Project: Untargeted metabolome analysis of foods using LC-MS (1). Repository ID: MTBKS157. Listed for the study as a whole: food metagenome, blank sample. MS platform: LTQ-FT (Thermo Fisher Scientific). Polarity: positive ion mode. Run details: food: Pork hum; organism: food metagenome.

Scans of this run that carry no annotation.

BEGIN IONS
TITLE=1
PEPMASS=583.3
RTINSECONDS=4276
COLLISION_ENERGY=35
304.3 17
341.4 21
402.3 100
403.3 40
510.4 13
539.5 14
555.4 18
565.3 82
566.4 17
568.4 12
END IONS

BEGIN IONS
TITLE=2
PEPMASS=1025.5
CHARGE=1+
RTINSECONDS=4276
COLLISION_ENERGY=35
446.2 100
449.8 37
711.4 16
872.5 76
987.2 83
987.9 40
END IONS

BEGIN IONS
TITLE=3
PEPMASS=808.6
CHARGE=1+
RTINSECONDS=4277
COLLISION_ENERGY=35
650.6 49
651.5 54
690.5 33
691.6 31
754.6 13
772.6 36
773.5 60
790.5 100
791.3 66
792.0 26
END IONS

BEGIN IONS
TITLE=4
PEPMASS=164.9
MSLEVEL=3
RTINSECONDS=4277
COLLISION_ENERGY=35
129.0 15
146.9 100
END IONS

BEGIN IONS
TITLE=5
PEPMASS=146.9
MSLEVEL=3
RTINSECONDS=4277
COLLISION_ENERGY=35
62.4 3
68.9 100
82.7 6
100.5 33
103.0 12
111.0 24
128.0 5
128.9 41
END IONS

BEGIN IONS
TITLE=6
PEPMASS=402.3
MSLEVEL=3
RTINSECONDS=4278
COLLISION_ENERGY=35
342.3 27
343.3 72
356.3 22
358.3 28
372.2 22
374.2 100
384.4 21
385.3 32
387.3 84
388.1 24
END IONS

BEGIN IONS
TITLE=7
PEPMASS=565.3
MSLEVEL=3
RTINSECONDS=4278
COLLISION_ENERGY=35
340.8 8
341.4 100
342.2 11
487.3 7
493.1 10
494.5 8
524.6 11
537.5 8
547.5 27
548.4 12
END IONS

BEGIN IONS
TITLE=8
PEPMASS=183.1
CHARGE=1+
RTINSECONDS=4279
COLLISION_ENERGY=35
128.9 9
146.9 51
164.9 100
END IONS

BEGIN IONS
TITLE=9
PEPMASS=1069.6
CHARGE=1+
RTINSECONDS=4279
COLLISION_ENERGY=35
696.5 16
884.4 21
1028.1 100
1034.5 24
END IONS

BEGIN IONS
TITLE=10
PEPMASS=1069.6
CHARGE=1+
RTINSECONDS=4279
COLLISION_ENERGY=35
567.6 4
701.9 60
720.6 9
833.6 15
895.2 26
909.1 12
971.4 38
1021.2 100
1022.1 9
END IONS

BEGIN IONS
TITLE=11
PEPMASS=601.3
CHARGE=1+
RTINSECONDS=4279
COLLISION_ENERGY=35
212.0 19
395.6 18
457.0 51
515.3 74
541.4 19
565.2 22
581.1 23
582.5 62
583.4 100
584.3 51
END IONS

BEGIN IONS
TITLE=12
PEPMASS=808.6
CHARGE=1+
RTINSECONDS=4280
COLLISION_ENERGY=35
650.5 32
651.6 17
690.5 39
691.3 26
754.7 12
755.5 7
772.6 80
773.6 31
790.5 100
791.4 27
END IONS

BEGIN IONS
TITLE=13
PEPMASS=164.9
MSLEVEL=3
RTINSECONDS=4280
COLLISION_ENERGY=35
129.0 30
146.9 100
END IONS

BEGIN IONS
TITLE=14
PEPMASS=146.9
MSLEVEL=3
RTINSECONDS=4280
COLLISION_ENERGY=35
68.9 100
93.2 4
111.2 6
129.0 34
END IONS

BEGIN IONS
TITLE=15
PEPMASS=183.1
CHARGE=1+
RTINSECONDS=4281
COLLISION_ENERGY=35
129.0 12
146.9 50
164.9 100
END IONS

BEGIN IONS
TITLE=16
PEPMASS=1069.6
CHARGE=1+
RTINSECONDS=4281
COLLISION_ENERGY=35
478.4 39
563.5 22
638.1 25
1033.6 15
1035.3 38
1050.9 7
1051.7 100
END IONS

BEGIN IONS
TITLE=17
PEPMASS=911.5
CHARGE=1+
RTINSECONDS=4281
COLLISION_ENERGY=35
298.1 11
683.7 13
729.2 16
874.8 45
893.7 51
903.8 100
END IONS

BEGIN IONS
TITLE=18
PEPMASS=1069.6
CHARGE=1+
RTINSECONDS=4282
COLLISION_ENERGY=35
906.0 54
914.1 15
929.3 89
1032.1 100
END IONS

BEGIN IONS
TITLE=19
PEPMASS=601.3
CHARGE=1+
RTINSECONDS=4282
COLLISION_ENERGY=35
288.2 27
300.7 85
442.5 26
445.9 37
472.3 23
515.4 43
547.4 26
565.2 56
582.3 100
583.5 50
END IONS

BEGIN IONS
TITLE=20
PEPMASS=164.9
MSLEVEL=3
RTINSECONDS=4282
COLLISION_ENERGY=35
56.8 4
111.1 6
129.0 38
146.9 100
END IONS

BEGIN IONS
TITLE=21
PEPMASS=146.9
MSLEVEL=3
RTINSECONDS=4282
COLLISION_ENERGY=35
68.9 100
82.9 27
86.0 4
110.9 7
129.0 15
END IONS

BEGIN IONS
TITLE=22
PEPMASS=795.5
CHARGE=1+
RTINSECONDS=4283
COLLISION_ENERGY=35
245.1 5
338.8 6
421.4 34
439.3 84
457.1 7
579.3 9
597.4 100
614.8 15
615.7 6
750.4 10
END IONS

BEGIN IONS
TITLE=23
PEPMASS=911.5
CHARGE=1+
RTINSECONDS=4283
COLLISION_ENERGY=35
350.6 29
421.5 43
475.9 9
725.4 100
771.2 43
867.8 29
893.6 48
END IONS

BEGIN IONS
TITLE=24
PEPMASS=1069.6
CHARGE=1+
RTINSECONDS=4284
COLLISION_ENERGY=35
545.9 50
580.3 100
1012.6 85
END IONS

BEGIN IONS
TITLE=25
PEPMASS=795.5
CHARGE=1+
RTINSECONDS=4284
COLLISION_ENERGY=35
326.3 12
331.9 12
393.4 17
422.0 22
439.5 32
440.3 55
597.4 50
598.4 100
615.3 18
778.5 15
END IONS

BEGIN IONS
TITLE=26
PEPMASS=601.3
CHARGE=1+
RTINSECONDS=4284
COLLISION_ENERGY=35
312.3 67
466.5 63
503.3 65
504.6 48
519.5 54
534.1 46
565.5 42
582.5 74
583.5 100
592.6 47
END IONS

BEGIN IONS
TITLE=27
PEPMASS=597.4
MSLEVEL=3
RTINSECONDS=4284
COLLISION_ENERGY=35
193.2 22
217.2 38
311.3 13
363.3 29
377.5 22
405.1 19
417.4 59
421.4 64
439.3 100
579.7 18
END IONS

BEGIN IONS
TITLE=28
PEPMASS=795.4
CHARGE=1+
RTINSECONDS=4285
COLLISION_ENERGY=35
255.2 3
421.3 35
431.4 4
439.3 70
457.2 5
579.5 4
597.4 100
615.0 16
END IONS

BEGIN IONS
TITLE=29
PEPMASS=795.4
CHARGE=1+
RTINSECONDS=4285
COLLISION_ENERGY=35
381.3 10
421.4 12
422.3 13
439.2 30
440.3 39
597.4 24
598.4 100
615.2 7
616.1 10
634.2 11
END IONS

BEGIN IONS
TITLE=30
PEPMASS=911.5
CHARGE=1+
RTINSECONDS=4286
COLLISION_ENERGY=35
303.1 63
715.0 55
776.5 100
830.8 66
911.7 78
END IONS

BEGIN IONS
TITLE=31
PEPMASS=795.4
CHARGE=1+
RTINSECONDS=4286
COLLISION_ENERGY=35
421.5 28
422.5 32
439.3 26
440.3 66
441.3 100
581.4 26
597.4 21
598.4 49
599.3 60
752.4 23
END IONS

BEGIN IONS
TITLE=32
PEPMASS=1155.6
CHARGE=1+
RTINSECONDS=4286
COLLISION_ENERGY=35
387.1 27
768.6 17
1078.1 14
1092.0 17
1119.5 100
1137.9 46
1155.8 59
END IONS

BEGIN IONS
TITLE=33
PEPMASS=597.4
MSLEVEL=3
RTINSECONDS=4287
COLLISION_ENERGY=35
189.1 42
323.2 31
324.8 35
351.1 23
381.6 100
421.4 81
441.0 37
445.6 73
499.4 68
579.4 39
END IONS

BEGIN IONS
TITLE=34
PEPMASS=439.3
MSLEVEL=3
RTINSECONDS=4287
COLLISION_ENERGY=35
158.8 15
231.2 12
267.2 13
273.3 24
285.5 13
287.3 15
299.2 17
381.4 36
409.8 12
421.3 100
END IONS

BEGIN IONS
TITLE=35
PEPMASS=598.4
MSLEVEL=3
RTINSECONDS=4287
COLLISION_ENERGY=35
152.2 25
314.6 44
351.4 17
364.5 23
421.4 47
422.5 16
439.1 19
439.8 24
449.1 42
580.4 100
END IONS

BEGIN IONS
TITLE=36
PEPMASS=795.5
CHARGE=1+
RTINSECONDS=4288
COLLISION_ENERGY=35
379.3 3
421.5 42
439.2 68
579.5 10
597.3 100
615.1 24
END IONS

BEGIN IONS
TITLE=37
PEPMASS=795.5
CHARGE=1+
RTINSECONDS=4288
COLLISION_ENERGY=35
284.8 6
421.6 14
422.5 22
439.2 47
440.3 35
458.1 14
597.3 23
598.4 100
615.1 13
616.2 11
END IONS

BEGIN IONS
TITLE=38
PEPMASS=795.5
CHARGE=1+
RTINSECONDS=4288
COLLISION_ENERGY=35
423.0 21
439.2 16
440.4 25
441.4 38
597.5 64
598.6 100
599.5 45
615.5 17
616.7 20
634.9 22
END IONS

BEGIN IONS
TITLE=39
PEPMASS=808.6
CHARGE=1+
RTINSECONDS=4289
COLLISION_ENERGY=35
650.5 37
690.5 42
754.5 8
772.4 58
790.5 100
END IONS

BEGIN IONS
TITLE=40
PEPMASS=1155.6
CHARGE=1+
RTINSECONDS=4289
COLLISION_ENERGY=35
668.5 100
712.3 76
887.7 77
1069.9 31
END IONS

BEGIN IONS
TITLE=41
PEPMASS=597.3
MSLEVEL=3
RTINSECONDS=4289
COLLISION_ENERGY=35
189.2 17
204.9 12
245.3 15
251.1 11
259.3 15
381.4 20
403.2 19
421.4 44
561.6 20
579.5 100
END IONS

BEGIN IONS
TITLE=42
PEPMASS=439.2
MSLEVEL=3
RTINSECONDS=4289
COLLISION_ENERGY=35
167.4 24
175.2 25
255.4 21
271.4 57
325.1 26
365.3 12
381.2 43
391.6 28
403.6 100
421.5 73
END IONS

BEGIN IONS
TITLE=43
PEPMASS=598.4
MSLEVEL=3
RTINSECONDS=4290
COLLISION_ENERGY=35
176.3 17
187.0 14
201.1 29
257.5 17
270.6 20
309.1 22
422.3 15
548.1 16
579.5 23
580.4 100
END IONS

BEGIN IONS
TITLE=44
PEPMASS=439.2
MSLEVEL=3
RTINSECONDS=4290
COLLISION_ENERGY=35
205.2 14
215.2 10
255.2 10
257.5 7
271.3 8
287.2 12
299.6 8
353.1 12
409.0 12
421.5 100
END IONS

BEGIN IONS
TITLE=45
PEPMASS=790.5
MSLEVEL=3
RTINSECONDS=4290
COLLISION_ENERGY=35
658.5 7
665.2 12
772.6 100
END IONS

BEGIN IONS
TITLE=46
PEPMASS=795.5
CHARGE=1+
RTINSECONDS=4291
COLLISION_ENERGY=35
365.3 13
421.5 26
422.4 27
439.3 49
440.4 68
441.4 42
597.6 52
598.5 100
599.5 67
615.8 15
END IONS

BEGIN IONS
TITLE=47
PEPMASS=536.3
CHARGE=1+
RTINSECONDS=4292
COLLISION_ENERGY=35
184.1 18
436.4 3
500.3 7
517.8 10
518.4 100
END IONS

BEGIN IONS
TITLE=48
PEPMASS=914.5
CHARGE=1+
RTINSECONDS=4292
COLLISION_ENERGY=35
672.1 100
697.9 55
709.6 59
748.9 68
END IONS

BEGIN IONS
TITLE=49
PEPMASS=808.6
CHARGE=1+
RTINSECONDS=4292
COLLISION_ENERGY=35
650.5 35
690.5 53
754.5 17
772.6 69
790.6 100
END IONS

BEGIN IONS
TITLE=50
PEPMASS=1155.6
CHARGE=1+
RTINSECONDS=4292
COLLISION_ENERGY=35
1155.2 100
END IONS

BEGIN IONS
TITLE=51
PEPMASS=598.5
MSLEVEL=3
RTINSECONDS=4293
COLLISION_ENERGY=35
326.4 28
337.1 100
422.6 73
END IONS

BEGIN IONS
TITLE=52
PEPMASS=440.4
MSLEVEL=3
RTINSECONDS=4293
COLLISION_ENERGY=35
172.9 17
202.4 8
330.1 15
382.1 8
404.5 100
410.4 31
422.4 37
END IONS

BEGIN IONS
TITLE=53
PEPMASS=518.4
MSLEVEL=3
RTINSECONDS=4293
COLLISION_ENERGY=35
181.0 14
184.1 45
224.2 4
243.1 8
281.1 12
317.4 8
335.3 22
454.4 10
459.6 15
500.6 100
END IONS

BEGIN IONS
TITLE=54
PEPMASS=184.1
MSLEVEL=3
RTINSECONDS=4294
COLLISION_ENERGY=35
86.1 100
END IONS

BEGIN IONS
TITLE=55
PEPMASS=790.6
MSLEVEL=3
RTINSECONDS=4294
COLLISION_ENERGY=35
306.9 23
328.7 100
459.1 55
703.4 14
761.5 25
END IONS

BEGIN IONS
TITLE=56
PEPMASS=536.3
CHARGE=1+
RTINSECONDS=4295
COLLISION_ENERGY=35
184.1 13
500.4 8
518.5 100
END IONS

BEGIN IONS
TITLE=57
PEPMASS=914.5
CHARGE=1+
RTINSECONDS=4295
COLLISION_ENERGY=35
304.7 34
369.9 41
454.0 14
700.2 15
759.4 31
851.5 100
853.2 43
END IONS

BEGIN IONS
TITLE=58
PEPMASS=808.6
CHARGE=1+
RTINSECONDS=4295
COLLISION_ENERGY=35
650.5 54
690.5 30
754.4 8
772.6 49
790.5 100
END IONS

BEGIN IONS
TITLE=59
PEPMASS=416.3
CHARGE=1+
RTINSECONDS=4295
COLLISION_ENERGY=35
144.8 58
149.2 19
156.9 19
199.1 20
219.3 67
237.2 100
255.1 67
339.3 90
357.0 64
358.1 26
END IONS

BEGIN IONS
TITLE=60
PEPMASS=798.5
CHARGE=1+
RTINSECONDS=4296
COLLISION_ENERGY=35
287.4 22
351.4 32
404.7 19
423.4 41
440.3 100
598.4 71
599.2 54
600.3 99
604.6 24
618.2 52
END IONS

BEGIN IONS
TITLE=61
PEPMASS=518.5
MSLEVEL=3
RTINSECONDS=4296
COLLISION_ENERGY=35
184.0 43
189.5 9
265.1 16
335.5 14
418.8 17
459.2 52
500.5 100
END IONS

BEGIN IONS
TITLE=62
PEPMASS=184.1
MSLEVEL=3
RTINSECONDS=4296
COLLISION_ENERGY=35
86.1 100
95.8 19
END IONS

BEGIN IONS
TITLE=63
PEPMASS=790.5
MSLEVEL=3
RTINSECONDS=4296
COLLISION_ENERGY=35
754.6 42
772.7 100
END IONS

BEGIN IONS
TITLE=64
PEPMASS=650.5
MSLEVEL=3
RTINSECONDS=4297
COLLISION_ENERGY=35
347.1 100
643.1 98
END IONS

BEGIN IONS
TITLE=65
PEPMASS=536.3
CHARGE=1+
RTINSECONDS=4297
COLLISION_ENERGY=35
184.0 12
500.5 15
518.4 100
END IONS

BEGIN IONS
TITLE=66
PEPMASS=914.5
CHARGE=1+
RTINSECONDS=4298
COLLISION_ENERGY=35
437.4 100
469.6 34
673.0 8
765.5 24
END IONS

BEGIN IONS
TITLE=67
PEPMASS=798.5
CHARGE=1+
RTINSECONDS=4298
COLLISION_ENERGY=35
422.7 24
424.1 26
439.5 51
440.3 100
441.2 30
442.5 32
598.2 24
599.3 90
600.4 73
617.2 18
END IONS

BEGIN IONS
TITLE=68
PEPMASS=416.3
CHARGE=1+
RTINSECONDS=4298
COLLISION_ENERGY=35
145.0 64
219.3 49
231.0 20
237.2 56
255.2 64
269.3 42
283.3 33
339.3 100
357.1 78
398.3 23
END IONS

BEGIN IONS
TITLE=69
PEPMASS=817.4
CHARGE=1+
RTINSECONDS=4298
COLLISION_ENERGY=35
257.1 5
269.2 7
343.0 31
344.4 7
361.2 100
655.7 7
656.3 6
683.6 10
798.7 12
799.9 6
END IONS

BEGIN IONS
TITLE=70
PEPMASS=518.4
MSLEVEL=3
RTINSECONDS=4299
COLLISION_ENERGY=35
184.1 10
201.4 4
261.4 7
279.3 3
294.1 7
335.2 7
406.4 5
500.4 100
END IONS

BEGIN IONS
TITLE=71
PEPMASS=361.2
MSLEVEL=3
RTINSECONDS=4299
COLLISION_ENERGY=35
136.8 7
269.1 23
281.2 7
299.2 10
343.1 100
END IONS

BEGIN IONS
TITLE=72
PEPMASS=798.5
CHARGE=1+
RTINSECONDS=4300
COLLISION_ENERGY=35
422.4 34
439.7 38
440.7 97
441.5 86
597.4 34
598.4 52
599.7 100
600.4 98
615.4 30
617.0 24
END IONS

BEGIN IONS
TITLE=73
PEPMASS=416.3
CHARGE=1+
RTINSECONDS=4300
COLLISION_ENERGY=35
116.7 36
181.3 47
219.0 100
236.9 50
237.5 67
255.0 64
269.2 45
339.3 65
357.3 97
398.3 62
END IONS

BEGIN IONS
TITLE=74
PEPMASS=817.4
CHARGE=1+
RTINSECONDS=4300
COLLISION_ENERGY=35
269.0 12
281.2 13
299.3 14
343.2 47
361.1 100
379.3 8
655.5 17
741.3 5
796.8 5
799.3 24
END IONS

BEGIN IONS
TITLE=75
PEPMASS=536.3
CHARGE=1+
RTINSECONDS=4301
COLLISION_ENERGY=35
184.0 23
279.5 3
500.4 10
501.4 9
518.4 100
519.5 64
END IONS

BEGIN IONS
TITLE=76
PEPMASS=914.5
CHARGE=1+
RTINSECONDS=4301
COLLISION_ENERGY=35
538.5 47
664.2 54
671.4 25
749.3 9
753.7 18
784.4 100
846.6 15
878.5 42
END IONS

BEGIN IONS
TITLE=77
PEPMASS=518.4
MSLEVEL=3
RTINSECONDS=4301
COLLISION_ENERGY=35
184.2 37
201.2 9
299.4 12
408.4 7
418.2 7
459.4 49
460.4 11
486.5 13
500.6 100
END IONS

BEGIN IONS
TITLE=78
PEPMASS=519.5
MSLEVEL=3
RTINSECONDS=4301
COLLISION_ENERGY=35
184.1 13
185.3 4
280.2 4
285.2 7
306.4 3
336.1 11
376.5 3
460.2 7
461.4 3
501.3 100
END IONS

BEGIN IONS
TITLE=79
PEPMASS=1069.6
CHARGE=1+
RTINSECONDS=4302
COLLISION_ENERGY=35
920.6 100
END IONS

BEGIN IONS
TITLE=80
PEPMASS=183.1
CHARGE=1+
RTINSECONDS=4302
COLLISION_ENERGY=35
128.9 9
146.8 50
165.0 100
END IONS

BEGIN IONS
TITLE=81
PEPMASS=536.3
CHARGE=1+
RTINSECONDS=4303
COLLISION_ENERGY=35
184.1 7
261.3 6
353.6 5
479.5 6
500.4 3
501.5 17
518.4 91
519.5 100
END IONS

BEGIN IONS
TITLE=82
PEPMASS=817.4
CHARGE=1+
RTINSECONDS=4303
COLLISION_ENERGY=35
269.0 13
281.2 8
299.1 15
343.0 56
361.1 100
655.8 13
683.6 10
737.6 7
741.7 9
799.6 7
END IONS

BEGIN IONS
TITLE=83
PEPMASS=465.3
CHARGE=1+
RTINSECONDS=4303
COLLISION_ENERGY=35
156.0 31
208.9 4
405.2 8
419.4 26
429.5 4
447.3 100
END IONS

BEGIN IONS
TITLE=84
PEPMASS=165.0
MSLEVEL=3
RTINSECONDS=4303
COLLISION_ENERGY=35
129.0 23
146.9 100
END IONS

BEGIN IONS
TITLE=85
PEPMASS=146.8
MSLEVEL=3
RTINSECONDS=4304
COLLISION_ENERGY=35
69.0 100
105.1 5
110.7 9
128.9 43
END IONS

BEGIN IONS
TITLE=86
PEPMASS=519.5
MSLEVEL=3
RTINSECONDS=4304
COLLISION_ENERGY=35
155.2 11
177.2 9
345.6 18
439.2 11
442.5 17
460.2 68
501.5 100
END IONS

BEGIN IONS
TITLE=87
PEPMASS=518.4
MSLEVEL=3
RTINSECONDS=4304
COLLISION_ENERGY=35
161.2 9
172.9 20
180.9 5
183.9 19
441.3 17
459.5 10
500.5 100
502.1 21
END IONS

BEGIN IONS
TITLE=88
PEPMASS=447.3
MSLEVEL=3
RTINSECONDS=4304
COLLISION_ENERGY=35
247.9 19
419.3 100
429.2 61
END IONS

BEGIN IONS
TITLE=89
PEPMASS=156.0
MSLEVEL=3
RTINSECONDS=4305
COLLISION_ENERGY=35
110.0 100
END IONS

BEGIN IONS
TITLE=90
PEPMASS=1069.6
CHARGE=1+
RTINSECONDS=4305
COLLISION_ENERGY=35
470.5 54
618.1 100
942.8 64
1051.7 23
END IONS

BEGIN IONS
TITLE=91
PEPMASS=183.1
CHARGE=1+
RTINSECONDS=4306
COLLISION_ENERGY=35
129.0 11
146.9 50
164.9 100
END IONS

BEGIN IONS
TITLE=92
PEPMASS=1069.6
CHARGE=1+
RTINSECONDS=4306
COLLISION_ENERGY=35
444.7 14
595.3 61
933.9 100
972.5 17
END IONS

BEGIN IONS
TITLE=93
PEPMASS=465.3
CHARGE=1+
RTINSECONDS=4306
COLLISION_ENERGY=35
138.8 8
156.1 93
210.1 6
211.3 6
249.6 6
393.5 9
419.3 47
429.6 8
447.3 100
448.1 7
END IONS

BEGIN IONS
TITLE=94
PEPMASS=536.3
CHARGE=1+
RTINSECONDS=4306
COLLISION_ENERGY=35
184.0 12
185.0 5
500.5 7
501.4 7
518.4 100
519.5 87
END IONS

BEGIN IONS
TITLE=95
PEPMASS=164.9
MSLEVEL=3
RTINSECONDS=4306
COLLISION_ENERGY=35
129.0 32
146.9 100
END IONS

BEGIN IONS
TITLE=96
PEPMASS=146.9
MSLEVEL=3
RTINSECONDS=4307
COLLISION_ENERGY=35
69.0 100
110.8 24
117.3 4
120.6 3
129.0 50
END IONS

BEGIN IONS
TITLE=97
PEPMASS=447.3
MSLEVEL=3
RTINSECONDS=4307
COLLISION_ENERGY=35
181.1 3
321.2 5
367.3 4
419.4 100
429.6 5
END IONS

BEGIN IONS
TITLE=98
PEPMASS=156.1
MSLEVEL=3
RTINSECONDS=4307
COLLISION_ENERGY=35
110.1 100
END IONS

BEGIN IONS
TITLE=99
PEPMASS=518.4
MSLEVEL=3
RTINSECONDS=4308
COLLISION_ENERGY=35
169.2 7
181.1 20
184.0 33
244.1 11
261.1 5
459.7 4
500.4 100
END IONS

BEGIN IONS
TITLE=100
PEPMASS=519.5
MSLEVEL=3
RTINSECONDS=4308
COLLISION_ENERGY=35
171.0 4
184.1 11
212.1 10
241.4 11
244.4 6
262.2 8
359.3 12
362.1 9
442.2 12
501.5 100
END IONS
